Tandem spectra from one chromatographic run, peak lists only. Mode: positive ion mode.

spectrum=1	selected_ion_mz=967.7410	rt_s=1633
MZ, RA (%)
967.7437, 100

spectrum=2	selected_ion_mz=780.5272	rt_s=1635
MZ, RA (%)
129.9874, 1
265.9627, 2
304.9734, 1
309.2796, 5
310.2827, 1
778.0490, 1
778.5536, 1
780.5286, 100

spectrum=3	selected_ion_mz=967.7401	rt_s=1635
MZ, RA (%)
967.7418, 100

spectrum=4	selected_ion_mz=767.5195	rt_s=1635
MZ, RA (%)
90.9769, 6
226.9525, 9
236.1493, 7
362.9277, 5
765.6470, 8
767.5208, 100

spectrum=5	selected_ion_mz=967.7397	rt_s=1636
MZ, RA (%)
967.7411, 100

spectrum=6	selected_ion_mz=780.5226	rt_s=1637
MZ, RA (%)
129.9878, 3
265.9628, 3
309.2799, 4
721.5459, 1
725.5809, 1
780.5283, 100

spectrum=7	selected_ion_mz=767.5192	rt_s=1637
MZ, RA (%)
226.9513, 5
236.1496, 5
765.6428, 6
767.5208, 100

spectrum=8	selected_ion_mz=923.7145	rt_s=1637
MZ, RA (%)
721.5410, 6
923.7167, 100

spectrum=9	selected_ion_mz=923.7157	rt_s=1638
MZ, RA (%)
721.5491, 5
923.7167, 100

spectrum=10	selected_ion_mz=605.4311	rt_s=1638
MZ, RA (%)
85.9975, 3
90.9765, 10
129.9877, 10
226.9515, 14
265.9626, 32
605.4307, 100

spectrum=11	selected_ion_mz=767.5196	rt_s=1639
MZ, RA (%)
90.9769, 5
226.9511, 5
236.1493, 5
362.9255, 4
765.6448, 6
767.5219, 100

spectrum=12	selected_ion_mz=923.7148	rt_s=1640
MZ, RA (%)
129.9884, 3
439.2911, 3
923.7155, 100

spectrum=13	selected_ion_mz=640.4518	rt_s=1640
MZ, RA (%)
605.4315, 3
640.4520, 100

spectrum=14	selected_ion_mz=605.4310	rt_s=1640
MZ, RA (%)
85.9974, 6
90.9767, 10
129.9870, 10
197.9747, 5
226.9515, 20
265.9626, 37
605.4307, 100

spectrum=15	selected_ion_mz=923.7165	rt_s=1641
MZ, RA (%)
721.5444, 3
923.7159, 100

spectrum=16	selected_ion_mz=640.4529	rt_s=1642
MZ, RA (%)
226.9531, 3
265.9629, 2
605.4308, 4
605.9340, 4
640.4522, 100

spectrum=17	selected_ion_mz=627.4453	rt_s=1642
MZ, RA (%)
226.9519, 3
627.4445, 100

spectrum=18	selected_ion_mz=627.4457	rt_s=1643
MZ, RA (%)
80.9478, 2
90.9771, 9
158.9649, 3
216.9219, 4
226.9524, 22
352.8993, 3
362.9270, 3
420.8868, 4
627.4457, 100

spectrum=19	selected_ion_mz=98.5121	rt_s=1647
MZ, RA (%)
55.9340, 9
57.9348, 11
59.9297, 4
68.9931, 5
72.9370, 41
77.9988, 34
78.9987, 15
79.9965, 4
81.9373, 21
82.9964, 11
86.0064, 3
87.0040, 100
88.0042, 25
89.0019, 11
96.0092, 21
97.0097, 25

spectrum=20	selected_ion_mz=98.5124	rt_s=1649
MZ, RA (%)
55.9343, 12
57.9346, 8
68.9944, 5
70.9422, 5
72.9371, 41
77.9988, 36
78.9994, 8
79.9970, 3
81.9375, 17
82.9966, 14
83.9969, 3
86.0064, 5
87.0042, 100
88.0044, 15
89.0024, 4
90.9478, 5
96.0097, 32
97.0095, 15

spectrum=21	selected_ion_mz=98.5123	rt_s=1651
MZ, RA (%)
55.9344, 5
57.9351, 3
68.9934, 5
70.9419, 2
72.9370, 26
77.9987, 37
78.9989, 5
81.9374, 16
82.9965, 15
83.9969, 3
86.0063, 3
87.0040, 100
88.0046, 10
89.0018, 2
90.9480, 3
96.0097, 23
97.0097, 11

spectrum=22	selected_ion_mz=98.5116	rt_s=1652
MZ, RA (%)
55.9342, 4
57.9345, 3
68.9936, 6
70.9412, 3
72.9369, 27
77.9987, 39
78.9990, 4
81.9375, 16
82.9965, 17
83.9966, 2
86.0063, 5
87.0039, 100
88.0042, 13
89.0021, 3
90.9477, 3
96.0095, 23
97.0096, 9

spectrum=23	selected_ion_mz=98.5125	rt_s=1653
MZ, RA (%)
55.9341, 3
57.9342, 2
68.9936, 5
72.9370, 31
77.0011, 2
77.9987, 41
78.9991, 3
81.9374, 15
82.9965, 13
86.0062, 6
87.0040, 100
88.0045, 9
89.0021, 3
90.9483, 2
96.0096, 24
96.9999, 4
97.0098, 9

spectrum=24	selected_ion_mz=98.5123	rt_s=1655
MZ, RA (%)
55.9342, 5
57.9342, 2
68.9932, 6
72.9371, 25
77.0006, 2
77.9986, 39
78.9991, 5
81.9373, 10
82.9965, 17
83.9966, 2
86.0063, 4
87.0040, 100
88.0041, 8
89.0023, 2
96.0094, 16
96.9997, 3
97.0096, 5

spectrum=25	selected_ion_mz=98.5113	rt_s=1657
MZ, RA (%)
55.9345, 7
57.9346, 3
68.9934, 5
72.9369, 33
77.0010, 3
77.9986, 41
78.9987, 3
81.9374, 17
82.9963, 16
86.0062, 5
87.0039, 100
88.0044, 6
89.0022, 3
90.9477, 3
96.0094, 20
97.0001, 3
97.0093, 5

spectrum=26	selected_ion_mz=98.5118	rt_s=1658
MZ, RA (%)
55.9341, 4
68.9933, 7
70.9418, 2
72.9370, 26
77.0009, 2
77.9985, 41
78.9989, 3
79.9964, 1
81.9372, 12
82.9963, 15
86.0064, 6
87.0039, 100
88.0039, 5
89.0021, 2
90.9477, 2
96.0092, 19
97.0002, 4
97.0092, 6

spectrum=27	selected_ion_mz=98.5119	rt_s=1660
MZ, RA (%)
55.9340, 5
68.9932, 5
72.9369, 25
77.0008, 2
77.9986, 42
78.9990, 2
81.9373, 14
82.9964, 16
86.0063, 6
87.0038, 100
88.0042, 7
90.9476, 2
96.0094, 21
96.9996, 2
97.0091, 5

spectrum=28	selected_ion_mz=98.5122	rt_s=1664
MZ, RA (%)
55.9343, 6
57.9346, 3
68.9932, 5
70.9414, 4
72.9370, 45
77.9986, 37
81.9373, 21
82.9965, 13
86.0063, 7
87.0040, 100
88.0050, 3
90.9483, 4
96.0094, 22
97.0094, 4

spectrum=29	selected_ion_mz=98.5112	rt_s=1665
MZ, RA (%)
55.9342, 11
68.9933, 5
72.9370, 39
77.0008, 3
77.9986, 38
81.9373, 24
82.9966, 18
86.0061, 5
87.0040, 100
88.0041, 3
90.9481, 4
96.0092, 20
97.0098, 5

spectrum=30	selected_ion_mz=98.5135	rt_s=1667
MZ, RA (%)
55.9342, 4
68.9936, 3
72.9370, 27
77.0013, 2
77.9987, 37
81.9372, 10
82.9966, 14
86.0061, 4
87.0040, 100
88.0041, 6
90.9479, 2
96.0094, 19
96.9998, 3
97.0095, 3

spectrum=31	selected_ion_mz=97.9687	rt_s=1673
MZ, RA (%)
55.9341, 8
68.9928, 4
72.9368, 31
77.9986, 29
81.9373, 15
82.9962, 11
86.0062, 7
87.0037, 100
88.0041, 5
90.9470, 3
96.0092, 21

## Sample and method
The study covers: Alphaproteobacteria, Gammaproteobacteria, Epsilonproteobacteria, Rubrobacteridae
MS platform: maXis
Preparation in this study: Cultures (100 mL, mostly ASW/HD 1:10) grown 3-5 days; biomass extracted with acetone, reconstituted in acetonitrile; UPLC C18 column, positive ESI, Bruker maXis HD QToF, data-dependent MS/MS.
Extract: acetone extract of biomass
Method: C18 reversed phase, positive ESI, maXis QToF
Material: bacterial cells
Study: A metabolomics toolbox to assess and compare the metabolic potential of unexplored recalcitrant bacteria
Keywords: recalcitrant bacteria, marine bacteria, soil bacteria, novel bacteria species
